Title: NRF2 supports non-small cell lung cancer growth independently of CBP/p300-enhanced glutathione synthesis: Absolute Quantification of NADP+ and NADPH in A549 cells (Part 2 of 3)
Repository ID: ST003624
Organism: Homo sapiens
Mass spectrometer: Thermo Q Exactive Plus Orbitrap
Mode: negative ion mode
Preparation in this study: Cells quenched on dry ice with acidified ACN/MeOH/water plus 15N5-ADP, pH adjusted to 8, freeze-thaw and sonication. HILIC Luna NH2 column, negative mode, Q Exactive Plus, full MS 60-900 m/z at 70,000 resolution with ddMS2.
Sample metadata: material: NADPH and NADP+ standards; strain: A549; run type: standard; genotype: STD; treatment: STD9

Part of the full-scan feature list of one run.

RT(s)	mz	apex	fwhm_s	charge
28	214.914	4.4e4	13	-
28	159.093	3.7e4	5	-
28	210.062	2.9e4	13	-
28	196.903	2.7e4	8	-
29	131.062	2.5e5	8	-
29	155.002	2.1e5	4	-
29	241.146	1.5e5	16	-
29	158.073	1.1e5	12	-
29	171.076	7.4e4	10	-
29	169.963	4.4e4	5	-
29	214.988	4.2e4	3	-
29	118.970	3.7e4	7	-
29	128.010	3.7e4	3	-
29	242.007	3.4e4	2	-
29	77.970	2.9e4	5	-
29	116.929	7.4e5	4	-
29	73.030	6.2e5	9	-
29	99.926	4.0e5	3	-
29	268.182	3.4e5	16	1
29	105.046	3.3e5	9	-
29	228.151	2.7e5	5	1
29	301.167	2.0e5	15	1
29	176.895	1.7e5	4	-
29	184.088	1.6e5	7	-
29	130.944	1.3e5	3	-
29	157.054	1.3e5	7	-
29	195.906	1.2e5	6	-
29	145.077	1.2e5	22	-
29	242.166	1.1e5	7	-
29	212.120	1.0e5	6	-
29	224.119	9.7e4	5	-
29	115.921	8.5e4	4	-
29	208.065	8.4e4	10	-
29	101.934	6.5e4	3	-
29	138.934	5.6e4	12	-
29	84.951	5.6e4	5	-
29	154.941	5.4e4	3	-
29	258.921	5.1e4	5	-
29	277.130	5.0e4	6	-
29	159.893	4.7e4	2	-
29	287.151	4.2e4	7	-
29	167.021	4.1e4	3	-
29	732.984	4.0e4	4	-
29	564.345	3.7e4	2	-
29	202.135	3.6e4	5	-
29	674.942	3.1e4	3	-
29	173.086	1.1e6	60	1
29	100.934	5.2e5	3	-
29	226.135	4.9e5	15	1
29	235.182	4.0e5	7	1
29	198.104	3.4e5	15	-
29	157.065	2.3e5	7	-
29	297.134	2.2e5	3	1
29	186.974	2.0e5	5	-
29	357.156	1.5e5	3	1
29	235.084	1.2e5	6	-
29	129.046	1.0e5	5	-
29	201.117	8.9e4	6	-
29	108.997	8.3e4	4	-
29	117.929	7.7e4	3	-
29	215.132	7.4e4	5	-
29	123.057	7.4e4	7	-
29	192.912	5.3e4	5	-
29	177.903	3.3e4	2	-
30	168.963	3.4e5	4	-
30	125.066	9.5e4	3	-
30	246.995	5.7e4	3	-
30	115.030	5.5e4	4	-
30	109.041	4.9e4	4	-
30	89.015	4.3e4	5	-
30	166.051	3.8e4	2	-
30	155.049	3.6e4	10	-
30	265.075	3.2e4	2	-
30	177.056	3.0e4	3	-
30	238.135	2.8e4	4	-
30	213.056	8.3e5	4	1
30	76.970	3.3e5	3	-
30	289.087	3.2e4	2	-
30	211.099	3.2e4	10	-
30	146.998	1.1e5	4	-
30	286.104	4.1e4	4	-
30	157.944	3.4e4	5	-
31	194.082	1.8e5	2	-
31	451.151	3.9e4	1	-
31	155.062	3.9e4	4	-
31	503.085	2.3e5	2	1
31	390.240	9.0e4	2	-
31	252.970	5.2e4	12	-
31	449.291	4.0e4	1	-
31	189.008	5.9e5	5	-
31	155.002	2.1e5	3	-
31	274.145	6.0e4	2	-
31	207.046	5.9e4	6	-
31	124.043	5.4e4	3	-
31	225.149	4.2e4	3	-
31	149.061	4.2e4	8	-
31	274.060	3.0e4	4	-
31	289.050	2.8e4	3	-
32	125.043	6.1e5	3	1
32	113.022	1.1e5	4	-
32	150.983	5.3e4	11	-
32	140.999	3.2e4	7	-
32	221.046	2.7e4	2	-
32	135.021	2.6e4	6	-
32	172.150	2.6e4	4	-
32	374.140	5.2e4	2	-
32	265.996	1.2e5	11	-
32	141.983	5.4e4	6	-
32	195.087	3.6e4	4	-
32	187.018	2.8e4	4	-
33	94.981	1.0e6	8	-
33	183.993	6.7e5	13	-
33	76.970	3.9e5	3	-
33	256.996	1.8e5	12	-
33	216.986	9.8e4	5	-
33	393.232	4.9e4	1	-
33	168.016	4.4e4	8	-
33	248.080	3.1e4	2	-
33	101.061	3.0e4	12	-
33	176.984	2.7e4	3	-
33	385.002	2.7e4	2	-
33	305.082	3.7e5	2	1
33	404.970	8.1e4	2	-
33	87.045	3.8e4	14	-
33	592.938	3.7e4	7	-
33	485.312	3.3e4	5	-
33	298.156	3.2e4	3	-
33	177.019	2.9e4	2	-
33	288.909	2.7e4	4	-
33	160.008	2.6e4	3	-
33	211.134	1.5e5	2	-
33	365.200	5.3e4	2	-
33	653.302	5.3e4	3	-
33	141.036	4.2e4	4	-
33	238.994	4.0e4	5	-
33	188.036	3.5e4	7	-
33	283.256	3.2e4	3	-
34	61.990	3.4e4	2	-
34	480.957	3.3e4	11	-
34	146.966	2.8e4	3	-
34	473.282	4.8e4	2	-
34	272.013	4.2e4	8	-
34	138.020	3.4e4	3	-
34	569.981	2.7e4	2	-
34	94.981	1.0e6	15	-
34	431.045	7.1e4	2	-
34	204.971	6.3e4	8	-
34	421.227	4.4e4	2	-
34	381.231	3.2e4	2	-
34	71.014	2.9e4	5	-
34	248.997	2.7e4	2	-
35	181.072	7.7e4	4	-
35	337.206	6.3e4	1	-
35	321.210	4.0e4	2	-
35	285.047	3.9e4	12	-
35	105.961	2.7e4	2	-
35	141.013	5.1e5	2	-
35	182.013	6.1e4	4	-
35	184.996	4.3e4	11	-
35	60.993	4.0e4	7	-
35	341.270	3.5e4	3	-
35	122.023	7.0e4	11	-
35	307.195	5.5e4	2	-
35	108.007	5.2e4	11	-
35	336.964	4.3e4	9	-
35	355.285	4.1e4	2	-
35	449.291	3.8e4	4	-
35	461.292	3.1e4	3	-
35	361.981	3.0e4	5	-
35	524.983	2.8e4	4	-
35	293.179	2.4e5	2	1
35	141.026	1.0e5	6	-
35	353.201	4.5e4	2	-
35	78.966	3.4e4	7	-
36	141.022	3.8e5	12	-
36	311.296	2.9e5	2	1
36	309.174	8.6e4	2	-
36	277.131	3.9e4	3	-
36	352.930	3.6e4	7	-
36	539.323	3.1e4	7	-
36	580.959	2.9e4	2	-
36	157.944	2.9e4	2	-
36	339.200	7.5e5	3	1
36	341.109	7.5e4	4	-
36	177.056	3.9e4	3	-
36	202.135	3.7e4	2	-
36	62.986	2.8e4	6	-
36	433.141	1.7e5	2	1
36	344.244	5.9e4	2	-
36	401.130	4.7e4	4	-
36	253.075	4.7e4	2	-
36	365.033	3.2e4	6	-
36	172.137	3.2e4	3	-
36	203.029	3.0e4	6	-
36	201.031	2.6e4	6	-
37	141.012	5.6e5	7	-
37	343.285	2.8e5	2	1
37	441.254	2.2e5	2	1
37	141.008	1.4e5	3	-
37	297.280	6.7e4	3	-
37	377.193	5.6e4	2	-
37	523.257	4.1e4	2	-
37	205.050	2.8e4	3	-
37	135.021	2.8e4	2	-
37	135.971	1.2e6	3	-
37	365.267	9.4e5	2	1
37	265.148	8.2e5	2	1
37	329.270	2.2e5	2	1
37	379.253	2.1e5	2	1
37	134.048	1.6e5	3	-
37	382.013	1.2e5	14	-
37	70.818	1.1e5	2	-
37	447.271	7.1e4	2	-
37	404.151	6.1e4	5	-
37	118.030	5.3e4	10	-
37	399.037	5.2e4	2	-
37	326.270	4.8e4	2	-
37	323.257	4.6e4	2	-
37	143.071	3.4e4	3	-
37	330.947	3.4e4	10	-
37	61.710	3.3e4	1	-
37	281.249	7.4e5	2	1
37	269.249	7.3e5	3	1
37	73.030	5.6e5	2	-
37	327.254	4.6e5	2	1
37	351.252	9.4e4	2	-
37	316.213	9.1e4	2	-
37	214.969	5.4e4	5	-
37	604.918	5.1e4	4	-
37	199.107	4.7e4	6	-
37	191.035	4.6e4	7	-
37	431.140	2.7e4	2	-
38	161.072	4.4e4	5	-
38	187.098	4.2e4	2	-
38	209.934	3.8e4	7	-
38	315.254	3.7e5	2	1
38	351.221	1.8e5	2	-
38	279.233	9.0e4	3	-
38	393.172	4.9e4	2	-
38	270.975	4.1e4	2	-
38	397.108	3.7e4	7	-
38	145.051	3.1e4	2	-
38	267.233	3.1e4	2	-
38	337.236	1.4e6	2	1
38	297.153	1.0e6	2	1
38	297.243	7.9e5	3	1
38	413.223	2.9e5	2	1
38	301.239	2.1e5	2	1
38	63.810	1.2e5	2	-
38	323.220	1.0e5	2	-
38	419.240	8.3e4	2	-
38	368.977	8.2e4	12	-
38	495.226	7.7e4	2	-
38	157.054	7.2e4	1	-
38	592.938	4.9e4	3	-
38	216.972	4.2e4	3	-
38	298.239	3.9e4	2	-
38	261.186	3.8e4	11	-
38	234.983	3.7e4	9	-
39	250.145	2.2e5	2	-
39	253.217	1.6e5	3	-
39	141.029	1.1e5	6	-
39	172.103	1.1e5	13	-
39	492.991	1.0e5	13	-
39	299.223	7.3e4	3	-
39	526.967	4.7e4	14	-
39	159.093	4.4e4	3	-
39	435.276	4.1e4	4	-
39	336.899	4.1e4	3	-
39	512.330	3.7e4	10	-
39	627.922	3.4e4	3	-
39	257.046	3.0e4	4	-
39	447.135	7.8e5	2	1
39	241.217	4.8e5	2	1
39	76.970	3.9e5	11	-
39	419.067	9.9e4	2	-
39	286.974	8.2e4	9	-
39	295.227	7.3e4	3	-
39	283.229	5.1e4	3	-
39	322.968	4.6e4	10	-
39	60.993	4.0e4	2	-
39	78.966	3.5e4	3	-
39	211.065	3.5e4	10	-
39	299.259	4.1e5	4	1
39	157.054	8.8e4	7	-
39	239.201	4.0e4	2	-
40	269.212	1.0e6	2	1
40	141.012	5.8e5	8	-
40	141.013	5.8e5	4	-
40	172.081	4.9e5	6	-
40	209.005	3.0e5	9	-
40	155.002	2.3e5	2	-
40	263.013	2.2e5	9	-
40	141.027	1.1e5	6	-
40	254.091	8.5e4	7	-
40	311.223	8.4e4	2	-
40	341.161	7.3e4	3	-
40	450.980	7.0e4	14	-
40	574.994	5.2e4	7	-
40	156.052	5.0e4	2	-
40	199.171	1.3e6	2	1
40	381.009	1.1e6	16	-
40	181.010	1.0e6	10	-
40	271.228	6.8e5	3	1
40	143.021	5.8e5	28	1
40	305.023	5.5e5	9	1
40	124.002	2.9e5	13	-
40	277.181	2.5e5	2	1
40	279.160	2.2e5	2	-
40	387.027	1.3e5	9	-
40	243.124	1.0e5	2	-
40	251.166	9.3e4	2	-
40	277.145	9.1e4	2	-
40	291.008	8.9e4	9	-
40	287.223	8.9e4	2	-
40	303.233	8.8e4	1	-
40	313.239	8.2e4	2	-
40	243.197	7.4e4	2	-
40	291.160	6.1e4	2	-
40	362.172	6.1e4	2	-
40	257.212	4.7e4	2	-
40	301.217	4.5e4	2	-
40	301.002	3.8e4	14	-
40	299.202	8.7e5	2	1
40	236.105	8.5e5	2	1
40	309.171	6.8e5	2	1
40	221.155	6.1e5	2	1
40	141.023	4.9e5	37	-
40	209.155	3.3e5	2	-
40	295.155	1.9e5	2	-
40	239.067	1.8e5	2	-
40	239.129	1.4e5	2	-
40	213.186	1.4e5	2	-
40	255.197	1.4e5	2	-
40	155.144	1.3e5	2	-
40	283.192	1.2e5	2	-
40	220.147	1.2e5	2	-
40	285.207	1.1e5	2	-
40	195.139	1.1e5	2	-
40	241.181	9.7e4	2	-
40	375.179	8.8e4	1	-
40	166.994	8.5e4	10	-
40	207.139	7.8e4	2	-
40	185.155	7.2e4	2	-
40	281.175	6.8e4	1	-
40	235.171	6.8e4	2	-
40	327.182	6.8e4	2	-
40	325.166	5.9e4	1	-
40	162.983	5.5e4	2	-
40	311.150	4.8e4	1	-
41	157.124	4.2e5	2	-
41	96.960	4.0e5	2	-
41	164.003	3.4e5	2	-
41	213.150	2.8e5	2	-
41	209.095	2.5e5	2	-
41	171.139	2.0e5	2	-
41	105.961	1.7e5	2	-
41	253.145	1.5e5	2	-
41	135.021	1.3e5	2	-
41	194.989	1.2e5	2	-
41	211.134	8.1e4	2	-
41	259.119	7.3e4	3	-
41	215.165	7.2e4	2	-
41	238.994	7.2e4	6	-
41	237.150	6.5e4	3	-
41	229.145	6.4e4	1	-
41	329.234	6.3e4	2	-
41	225.150	5.8e4	2	-
41	255.124	5.8e4	2	-
41	169.977	5.8e4	6	-
41	255.160	4.8e4	2	-
41	122.033	4.8e4	4	-
41	285.134	4.2e4	2	-
41	259.061	4.0e4	2	-
41	287.151	3.5e4	7	-
41	239.092	3.3e4	3	-
41	214.145	3.2e4	3	-
41	98.949	8.4e5	2	-
41	286.081	3.6e5	2	1
41	100.946	2.7e5	2	-
41	211.098	2.3e5	2	-
41	143.108	1.7e5	2	-
41	187.018	1.6e5	2	-
41	160.008	1.5e5	1	-
41	283.029	1.5e5	11	-
41	214.051	1.5e5	2	-
41	149.969	1.1e5	2	-
41	185.118	1.1e5	2	-
41	136.971	8.8e4	1	-
41	227.129	8.6e4	2	-
41	149.061	8.1e4	2	-
41	163.040	8.0e4	3	-
41	235.061	7.4e4	2	-
41	187.134	6.4e4	3	-
41	273.135	6.0e4	2	-
41	247.061	5.2e4	2	-
41	101.061	5.1e4	5	-
41	167.108	4.6e4	2	-
41	228.161	4.5e4	2	-
41	261.077	4.1e4	2	-
